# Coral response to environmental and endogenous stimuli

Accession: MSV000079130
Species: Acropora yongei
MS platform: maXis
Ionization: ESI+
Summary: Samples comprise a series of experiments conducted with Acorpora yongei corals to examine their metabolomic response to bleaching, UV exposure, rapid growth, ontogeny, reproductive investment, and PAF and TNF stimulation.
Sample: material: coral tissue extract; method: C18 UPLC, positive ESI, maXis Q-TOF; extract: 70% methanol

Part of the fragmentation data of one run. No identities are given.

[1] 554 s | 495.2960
495.3007	999
158.9654	97
255.1408	69
184.9299	67
285.8668	67
226.9508	58
401.3567	55
318.7938	49
250.1555	48
267.1650	48
493.2882	46
226.9221	45
241.2806	45
163.1466	43
480.2479	41
157.0853	38
288.9167	35
359.1389	33
313.2817	31
480.4093	28
304.9438	18

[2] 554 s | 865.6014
495.2975	999
393.2971	593
496.3081	272
394.3008	226
226.9515	155
592.8198	154
497.2981	124
352.9092	84
440.2186	75
293.2014	68
378.9834	67
438.4958	64
393.3867	61
452.1698	61
301.1365	60
458.8851	60
617.8787	60
779.6591	60
504.0920	59
594.8130	59
503.3059	57
513.3154	57

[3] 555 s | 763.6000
393.2981	999
184.0734	347
394.2986	319
395.3055	71
405.9071	51
216.9230	33
473.8284	31

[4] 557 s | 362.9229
158.9666	999
179.1468	398
361.2443	315
163.0732	275
361.1652	275
304.2708	231
321.1227	195
321.2047	195
229.0110	191
360.3250	183
287.0902	175
305.1671	167
315.1133	167
249.1185	159
90.9748	155
295.1136	155
360.7520	155
226.9455	151
271.1359	147
230.0633	139
359.6642	92
172.8815	80

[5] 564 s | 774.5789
774.5839	999
294.9454	405
158.9686	352
771.5091	199
489.4240	196
226.9474	190
414.2692	187
498.8867	187
362.9431	184
135.0056	171
200.9516	168
704.4735	165
476.4091	162
264.9253	159
352.8981	159
364.9325	159
647.4458	156
489.9040	152
216.9224	146
297.1198	146
385.2664	146
505.7378	143

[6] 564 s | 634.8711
226.9509	999
158.9689	447
362.8445	228
393.2961	199
90.9803	193
290.2239	180
123.1163	170
252.8921	164
347.1864	164
345.1425	161
362.9924	154
414.9581	154
283.1210	148
263.1241	145
265.1100	138
267.1944	132
239.9409	129
294.9283	129
122.0344	125
246.9021	125
227.9583	122
264.1388	122

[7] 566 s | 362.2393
362.2404	999
158.9645	308
105.0655	153
205.1631	138
90.9764	135
137.1343	135
151.1118	133
215.1734	130
233.1884	125
179.1467	116
214.0538	113
226.9437	111
274.1912	106
135.0055	101
189.0089	101
211.0884	96
230.0566	93
236.1364	93
184.8865	84
151.0800	81
227.1889	79
268.3013	76

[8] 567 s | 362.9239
158.9641	999
226.9467	305
159.9693	264
267.2656	227
281.1784	192
361.2414	175
273.0422	172
118.9692	154
263.1205	154
360.8792	148
159.0795	141
90.9820	134
307.2241	134
191.1462	130
150.1250	117
224.9357	106
361.2045	103
344.0154	79
234.9787	72
362.9199	58

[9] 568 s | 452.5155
452.5179	999
195.0014	191
356.2484	179
237.1286	159
367.1754	154
374.3219	154
167.0128	148
184.8895	145
232.9122	142
392.2116	137
450.2635	134
111.0816	128
237.0091	128
340.1584	122
449.7612	120
242.3051	114
410.4343	114
269.8763	111
301.1401	111
158.9618	108
411.1765	97
349.2031	88

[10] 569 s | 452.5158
452.5204	999
107.9635	185
385.1772	185
243.2946	174
359.3018	166
247.0058	161
127.0741	155
256.3029	150
267.1721	147
223.0955	145
413.2703	118
230.9365	115
243.2325	112
214.2495	110
371.1717	107
450.2895	107
242.2824	102
257.1224	99
282.3285	99
421.2255	99
155.0197	88
250.8206	78

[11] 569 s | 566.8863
226.9521	999
158.9638	445
216.9262	180
238.9066	120
294.9357	120
237.1105	115
501.3666	115
455.1591	113
130.0731	108
364.7811	108
275.1649	106
284.2881	106
129.9869	104
381.2890	104
227.9521	102
375.2895	102
564.5984	102
377.2351	99
296.9077	92
385.2748	90
323.0047	88
246.8713	85

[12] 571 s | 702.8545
226.9524	999
362.9262	340
529.4156	253
393.3213	239
347.1790	236
517.4320	229
643.4868	219
458.3354	212
201.9628	205
445.3235	205
445.1891	198
293.1436	191
543.3580	187
158.9642	184
483.8203	184
546.8382	180
198.9591	177
279.1901	173
363.9409	166
430.9126	166
639.2532	166
227.0361	160

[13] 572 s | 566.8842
226.9511	999
158.9627	241
564.3915	233
227.9697	183
252.8774	183
137.0645	160
430.2131	152
228.9521	150
319.9889	150
439.3173	150
139.1155	147
532.8601	140
207.1001	134
202.9624	132
362.9241	129
264.9124	124
291.7244	122
348.9054	122
293.2526	119
564.6230	117
294.9402	114
322.1820	114

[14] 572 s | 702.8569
226.9542	999
362.9338	281
252.8794	176
364.8892	166
259.9186	152
158.9643	145
181.0854	139
428.8479	139
228.1290	137
210.9759	134
430.9037	134
477.7610	131
424.4946	121
461.3527	121
243.9403	118
424.4659	118
242.9218	116
265.9823	116
493.8720	110
646.4941	110
294.9426	108
295.9415	108

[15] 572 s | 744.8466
336.9280	999
200.9502	355
226.9505	264
107.9694	202
542.7598	182
281.9001	179
322.8754	176
338.9334	176
447.2364	166
270.9747	163
734.8066	163
741.5927	160
184.0758	156
372.2991	153
473.8193	153
265.9614	150
566.8195	150
731.4765	150
405.9629	146
436.2733	146
561.4828	146
404.9212	143

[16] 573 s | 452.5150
452.5176	999
293.0248	171
173.1301	143
423.4216	136
264.2071	125
246.1151	118
256.3093	113
183.9464	108
185.1279	106
196.2096	104
315.1414	99
385.1458	99
395.1578	99
342.8214	95
196.9518	85
203.1102	83
437.1890	83
261.0657	81
284.2913	72
226.9544	69

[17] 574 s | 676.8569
200.9529	999
336.9250	427
158.9660	248
315.0213	209
406.8502	200
201.1692	194
489.2618	191
338.8716	179
568.8596	160
630.7788	160
436.2242	154
253.1045	148
533.4630	148
453.1529	145
621.3922	142
662.6713	142
269.8592	136
474.2967	136
617.4999	136
226.9576	133
318.8761	133
323.2014	133

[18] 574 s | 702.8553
226.9512	999
294.9356	306
362.9266	276
158.9637	221
227.9574	196
280.8923	134
545.7692	130
216.9290	127
291.9084	127
449.3270	125
310.9372	120
336.9187	120
699.4443	120
367.1719	115
420.9150	115
494.8197	113
571.7587	111
700.5659	111
445.3253	108
452.7632	108
349.2629	106
488.8393	106

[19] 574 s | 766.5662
184.0747	999
158.9704	184
185.0757	175
198.9819	98
627.3197	95
422.9262	92
362.9242	91
363.0840	86
227.9602	81
280.9023	79
266.0379	78
150.9752	76
437.1557	76
226.9453	75
683.4781	75
422.8853	73
193.1606	71
218.9209	71
294.9370	70
447.8981	70
475.9451	70
382.2883	67

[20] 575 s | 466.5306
466.5326	999
251.1197	78
135.0027	76
107.9678	74
405.2495	72
158.9717	68
392.2942	65
464.5076	64
163.0144	61
181.0881	60
464.2639	59
270.9812	57
242.2987	56
425.2411	56
197.9750	55
177.1144	53
307.1896	53
321.1362	53
243.9403	46
197.0688	44
451.2732	35
464.4097	35

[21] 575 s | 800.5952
800.6010	999
158.9674	300
336.9322	273
616.7910	232
129.9889	208
391.3212	205
104.1052	191
559.7346	191
441.2967	184
413.2571	177
798.5941	177
386.2005	170
523.3566	167
260.9303	157
379.9061	153
546.3868	153
597.8798	153
362.9182	150
378.9215	150
549.4661	147
602.8193	147
783.7990	147

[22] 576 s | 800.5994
800.6041	999
226.9515	502
158.9615	240
184.0713	240
343.0416	212
546.7212	194
218.9233	190
174.9438	187
447.9053	184
718.7587	184
796.8452	178
306.8929	175
496.8169	175
294.9417	172
329.2283	172
334.2413	172
624.8481	172
216.9285	169
617.5616	169
265.1421	165
362.9202	165
462.8751	162

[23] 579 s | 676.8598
200.9530	999
336.9286	489
226.9557	269
270.9781	228
674.5375	197
268.1192	177
164.0809	174
384.7784	174
488.8794	156
466.5374	146
485.2769	146
359.2976	141
470.1489	141
265.9662	138
624.8392	133
571.0826	131
164.0070	128
362.8561	125
404.9174	125
430.8989	125
515.8762	125
370.8914	123

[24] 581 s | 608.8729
200.9520	999
265.9607	329
336.9289	298
201.9544	268
226.9488	237
280.9020	230
407.2367	230
268.9377	224
139.1203	190
158.9646	190
159.9670	186
369.0922	186
393.2923	186
242.8940	183
393.3199	183
549.3171	176
249.0678	173
239.1279	156
268.9639	156
270.9947	152
298.9133	152
362.9225	152

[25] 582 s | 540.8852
200.9524	999
252.9144	292
135.0011	279
132.9922	228
390.2829	204
252.9746	200
488.9622	194
238.9095	190
123.0788	184
175.9617	184
413.1766	184
365.0165	177
538.4386	177
107.9680	173
129.9890	173
269.8721	173
488.8126	173
505.3400	173
252.8683	170
173.0148	156
193.0831	156
247.9103	156

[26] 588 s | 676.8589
200.9527	999
336.9250	470
270.9773	422
268.9414	290
541.3522	242
472.9023	219
202.0396	210
241.1173	203
158.9635	187
467.5441	187
539.8067	184
137.1160	180
185.9792	180
252.8893	180
388.8574	180
137.0624	168
226.9511	158
447.9108	155
336.8452	151
400.9110	145
547.8635	145
107.9639	142

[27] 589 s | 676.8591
200.9518	999
336.9311	341
226.9547	208
270.9807	171
674.5317	169
508.8173	164
305.1039	133
320.8632	131
393.2922	127
662.4655	121
310.8631	117
466.5352	117
197.0773	112
217.1281	112
362.9204	112
280.8953	110
265.9630	106
349.2662	102
615.4624	102
532.3643	100
643.5425	100
268.8593	98

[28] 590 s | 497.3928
497.3958	999
158.9641	147
226.9529	82
227.9576	34
218.9117	30
494.5640	28
495.3690	27
455.2983	25
381.8053	25
495.5543	24
294.9363	23
315.1584	23
434.3549	23
459.4096	23
139.1155	22
431.2538	22
457.3133	22
228.1950	21
162.9433	21
248.9294	21
343.2631	21
249.1524	20

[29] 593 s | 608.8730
200.9522	999
226.9540	303
336.9239	248
287.9571	131
545.4992	118
322.8686	116
159.9721	114
208.9402	110
320.8644	110
251.1609	108
487.4013	108
548.4455	108
132.9854	106
455.3392	104
193.0720	102
187.0363	100
158.9590	99
451.1088	99
125.0963	95
265.9534	93
458.3998	93
486.8303	93

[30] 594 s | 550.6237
251.1073	999
359.0337	982
226.9512	916
200.9546	899
128.9564	866
208.8913	799
276.9403	799
190.9184	766
263.2018	766
444.8201	766
481.2608	733
336.9176	716
298.3528	699
106.9508	683
320.8727	666
300.8088	649
406.8861	649
400.8350	616
445.0510	616
475.4240	616
525.2619	616
313.1799	583

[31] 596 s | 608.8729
200.9548	999
226.9493	216
135.0045	203
336.9254	173
158.9653	137
478.7971	135
129.9890	128
269.9504	128
181.9570	126
202.9654	117
252.8749	117
272.0275	117
192.0805	115
320.8761	115
607.3578	107
337.9341	105
270.9801	94
473.4341	94
201.2537	92
243.9466	92
438.8755	92
268.9639	90

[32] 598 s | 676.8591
200.9513	999
336.9283	344
226.9489	156
517.8941	149
265.9565	139
430.1844	139
404.9139	135
243.9450	132
466.5224	128
162.0934	125
574.8411	125
270.9764	123
657.5777	123
164.1446	121
630.7781	116
668.8633	116
365.9142	114
370.9527	114
193.1189	112
277.1787	112
216.9200	109
338.9006	109

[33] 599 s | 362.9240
158.9648	999
150.1252	696
232.0625	644
136.1132	470
90.9753	406
123.0765	361
242.0541	361
97.0680	348
268.2983	341
240.0581	335
226.9552	329
303.1776	283
240.0796	277
230.0642	271
324.1425	271
165.1277	251
148.0452	245
193.0857	193
180.1387	116
361.3979	103

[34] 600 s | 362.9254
158.9653	999
226.9505	334
361.2416	323
109.0292	255
150.0253	194
361.1739	176
159.9670	162
311.0315	154
318.0765	144
242.0542	133
251.1702	133
147.1216	122
265.0841	122

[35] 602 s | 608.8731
200.9539	999
404.9168	148
226.9478	146
129.9888	112
109.1019	107
303.2259	107
546.8565	107
158.9641	106
518.5641	106
576.8798	106
135.0018	102
260.9559	102
106.9466	96
268.9864	91
217.9792	90
227.9545	90
249.1649	85
606.9256	80
229.9782	72
412.8524	72
605.3871	70
605.5291	70

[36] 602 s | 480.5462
480.5489	999
325.1895	186
478.3481	157
242.2986	132
207.9170	129
420.2448	127
208.9485	125
475.5491	116
349.1692	114
270.3099	107
414.2690	107
118.9715	102
257.2942	102
140.9595	100
190.9428	95
441.3048	95
242.2460	93
325.1571	93
370.1019	86
378.1702	86
281.0018	82
478.5658	82

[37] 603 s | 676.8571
336.9258	999
404.9172	790
200.9527	453
226.9505	349
472.9029	314
268.9439	263
245.1415	212
565.8817	209
405.9166	197
673.3741	197
538.8628	193
642.4321	193
158.9818	190
582.8897	190
338.9334	187
337.8632	171
401.9350	162
439.2004	159
158.9566	155
431.3407	155
354.8973	152
393.2986	152

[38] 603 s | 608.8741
200.9516	999
135.0010	277
336.9309	270
133.8288	228
123.0478	221
214.9722	204
248.8949	195
267.1195	195
158.9645	191
320.8616	181
479.3195	181
202.9652	178
227.9546	178
378.9254	178
562.9173	178
438.8168	175
453.7667	175
576.3831	175
252.8722	171
254.9724	168
349.2103	168
407.0262	162

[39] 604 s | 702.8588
226.9507	999
294.9472	290
362.9217	237
333.2636	172
269.1562	156
493.0274	156
632.5182	139
344.0009	132
318.9465	129
280.8818	122
517.3613	122
217.8412	120
158.9578	117
218.9278	117
364.8921	117
123.0434	115
431.1340	113
160.9526	110
227.9524	110
261.1295	110
216.9257	108
327.1159	108

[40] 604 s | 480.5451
480.5486	999
119.0887	112
122.1047	101
228.2672	98
402.2741	82
136.1178	80
207.9199	77
478.5358	76
279.1201	71
181.0827	63
209.0780	63
351.1841	63
219.0943	61
421.1878	60
343.2188	55
375.2539	54
258.9281	52
418.2319	52
190.9236	42
377.2227	40

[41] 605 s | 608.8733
200.9526	999
270.9732	153
336.9265	124
226.9488	114
135.0017	87
305.2010	86
215.0567	80
268.9962	79
317.2393	77
59.0844	76
269.1464	75
329.2430	69
310.9366	68
379.2314	66
607.3635	65
394.8881	63
606.4943	63
336.9577	62
380.1815	62
525.1928	62
292.8675	59
311.9305	59

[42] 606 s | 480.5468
480.5501	999
478.2524	93
344.9908	88
107.9678	84
217.9469	84
256.3087	82
371.1555	77
393.3019	71
460.4210	70
243.2847	68
158.9629	67
478.2219	67
235.1253	65
477.3649	65
478.5580	65
315.1513	61
343.1413	60
387.1238	60
242.2800	59
274.8672	57
441.3675	57
465.7014	57

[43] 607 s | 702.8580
226.9523	999
294.9381	388
158.9659	348
362.9270	246
150.1302	233
231.0572	233
292.2279	233
345.1797	213
575.0513	199
336.9252	189
354.2380	186
224.0356	182
184.0732	179
430.9097	175
379.2628	172
431.9199	169
364.9327	162
252.8796	159
270.9787	159
295.9465	159
472.8801	159
107.9679	155

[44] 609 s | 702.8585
226.9528	999
294.9384	460
430.9045	313
362.9274	284
158.9645	235
199.1192	206
226.9882	185
428.8273	185
260.9560	177
135.0033	165
469.0704	165
177.0562	162
422.8724	162
218.9252	156
280.8986	156
254.1120	151
466.5480	148
483.3889	148
645.5078	148
363.9143	145
151.0361	142
227.9847	142

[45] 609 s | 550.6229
550.6272	999
291.2385	232
513.2891	213
432.2547	182
226.9556	166
163.0424	160
548.4542	157
261.0332	150
192.9253	147
360.2184	147
531.4645	144
535.3161	144
115.9669	141
216.9228	141
285.1472	141
368.2208	141
411.2650	141
158.9667	138
506.5750	135
397.8003	132
336.9249	125
259.2292	122

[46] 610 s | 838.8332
226.9516	999
430.9141	966
294.9410	505
362.9277	366
498.8994	246
265.9565	221
393.2291	180
158.9681	172
457.8884	161
159.0069	158
427.2793	156
676.8789	156
430.9814	147
591.4594	142
780.7157	142
228.9534	139
307.1618	139
835.6783	139
408.2559	134
135.0126	131
472.9059	131
588.7666	131

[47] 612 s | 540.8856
200.9550	999
135.0081	235
132.9923	155
158.9619	150
129.9914	143
268.0673	143
317.1831	143
181.0830	138
430.3252	136
221.1231	131
367.2139	121
309.1255	112
440.2820	112
471.2979	112
471.3278	107
189.1380	105
235.1288	105
252.8684	100
287.2080	95
294.8843	93
407.2718	93
539.2472	93

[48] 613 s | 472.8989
200.9530	999
132.9883	316
199.9767	239
270.9787	194
158.9602	176
136.0065	159
181.0828	151
336.9287	148
471.3314	142
348.0622	131
385.1336	131
471.3918	131
135.0002	128
454.7849	128
268.9605	125
409.2779	125
389.8071	120
471.2192	117
470.3290	114
337.8645	111
357.1768	105
268.9932	102

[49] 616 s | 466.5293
466.5356	999
226.9618	70
368.3478	68
242.2870	58
449.2305	52
464.3124	52
399.2594	50
129.9870	49
270.3174	49
175.9541	47
237.1077	47
335.1893	47
184.9738	46
200.9493	45
243.2855	44
251.0920	44
286.8813	43
329.1646	42
360.2156	42
376.2581	42
379.1899	40
379.1434	37

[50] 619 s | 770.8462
226.9518	999
294.9402	416
158.9644	274
362.9320	261
430.9089	212
135.0104	181
349.2011	163
150.1303	155
200.9478	152
370.8956	152
498.9013	152
748.7649	150
184.0761	139
408.9322	139
243.9396	134
632.8447	134
227.9580	132
151.1269	126
313.0674	126
569.3629	124
666.8428	124
364.9414	121

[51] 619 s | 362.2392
362.2401	999
158.9631	224
230.0568	143
179.1447	130
226.9563	121
90.9728	106
203.1839	106
268.3110	102
344.2452	102
232.0567	81
331.2617	81
123.0813	75
104.9699	73
149.0569	71
200.9491	71
135.0775	70
123.0414	67
162.0632	62
212.0529	62
240.0646	62
360.2227	51
100.9374	43

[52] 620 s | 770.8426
226.9521	999
294.9444	459
362.9296	429
430.9021	243
200.9561	203
184.0708	201
554.3715	184
249.1623	151
768.4924	140
654.5456	125
684.8317	125
117.0885	122
427.8930	122
132.9878	120
235.9138	120
243.9562	120
413.2740	120
485.9133	118
463.8832	116
175.0338	114
404.8256	114
158.9608	111

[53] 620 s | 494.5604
494.5668	999
444.8036	110
158.9648	94
343.2269	79
491.4124	76
381.2890	75
408.7959	75
107.9659	72
270.3171	72
431.3580	71
288.0181	69
262.1860	67
307.8008	67
326.7856	67
337.1557	65
160.9756	64
307.1483	64
243.8008	62
197.0747	59
277.1360	58
492.5525	58
215.0688	56

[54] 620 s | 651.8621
226.9561	999
136.0786	228
243.9478	202
204.1525	171
242.8478	171
394.3828	164
515.7638	164
438.1883	161
362.9237	158
158.9620	153
200.9491	145
277.1823	145
294.9391	145
123.0436	143
242.9210	143
244.9826	140
395.9019	140
324.8924	132
146.9987	127
315.8944	127
228.9688	125
441.2180	125

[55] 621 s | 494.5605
494.5639	999
492.5511	212
492.5860	85
357.1532	66
270.3275	65
296.1465	64
353.8148	62
135.0063	58
292.7997	58
203.0079	56
158.9141	55
492.3251	55
271.3189	53
371.1750	50
318.7798	49
270.3151	48
449.0186	48
391.2348	47
158.9594	46
175.9537	46
242.2766	45
319.7897	44

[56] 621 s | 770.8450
362.9258	999
226.9524	937
158.9646	355
701.4375	295
278.1105	209
257.0423	188
498.8425	188
437.8795	179
658.8491	179
294.9377	170
226.9883	158
229.1131	155
434.1810	155
260.9368	152
485.2330	152
336.9263	149
517.3689	149
270.9747	146
381.3002	146
431.9210	146
414.2896	143
443.3562	143

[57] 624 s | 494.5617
494.5639	999
492.5391	44
132.9943	37
289.8272	31
425.1670	31
320.1275	30
422.4425	30
135.9924	27
351.1765	27
416.3251	27
318.7964	25
270.3205	25
242.2767	24
158.9616	24
336.8042	24
413.2731	24
233.1489	23
363.2804	23
347.1343	22
357.2366	22
235.1375	22
287.1501	22

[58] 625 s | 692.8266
226.9495	999
200.9510	398
158.9658	329
218.9226	313
301.2158	213
216.9211	197
284.9118	191
239.9685	188
336.9167	185
199.0404	182
641.8064	169
338.9405	166
354.8959	166
369.8913	166
528.1934	166
308.8991	163
592.8487	160
336.9905	157
232.0684	153
271.1777	153
243.9526	150
553.2836	150

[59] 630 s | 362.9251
158.9646	999
361.2069	373
240.0587	311
150.1312	278
230.0522	262
123.0808	250
179.1408	213
195.1789	209
232.0561	205
185.8944	188
242.0507	188
90.9745	184
204.1405	180
197.0490	172
226.9504	168
345.2345	156
345.1938	147
361.2454	147
245.0820	139
193.1158	135

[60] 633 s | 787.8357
226.9515	999
243.9365	487
310.9357	394
451.1844	295
362.9315	282
311.9254	273
785.5970	273
378.9183	233
295.9431	205
447.9027	202
422.0911	195
336.9249	186
557.8669	186
150.9799	177
296.8659	177
431.2664	177
447.7921	177
650.8836	177
287.1570	174
306.2102	174
584.8325	174
404.9170	171

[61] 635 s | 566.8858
226.9522	999
158.9641	492
294.9396	166
193.0776	65
353.2201	65
129.9959	64
90.9822	60
226.8925	56
565.3428	55
314.6680	51
319.2598	50
283.1146	49
300.9159	45
311.3091	45
427.2384	45
381.3043	44
232.9215	43
249.2439	42
319.2207	42
525.2437	41
243.9468	40
265.9534	40

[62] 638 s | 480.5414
480.5398	999
107.9679	230
249.1182	142
123.0479	138
216.9230	131
122.0367	127
378.2984	123
243.9405	118
135.0011	116
256.2549	114
209.0783	108
242.2835	99
137.1322	95
379.1389	95
343.2229	86
362.9586	84
228.2344	82
262.1568	80
181.0803	77
464.3073	69
345.1724	65
249.1841	47

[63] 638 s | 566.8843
226.9525	999
158.9654	903
176.0433	102
532.3548	96
564.3793	94
498.3756	85
294.9434	84
228.9577	78
525.2294	71
276.9731	70
385.2311	70
339.1385	67
362.9316	67
426.3211	67
217.1075	65
243.9309	65
183.0861	64
526.2013	64
229.0015	62
227.9546	61
230.7667	59
253.1041	59
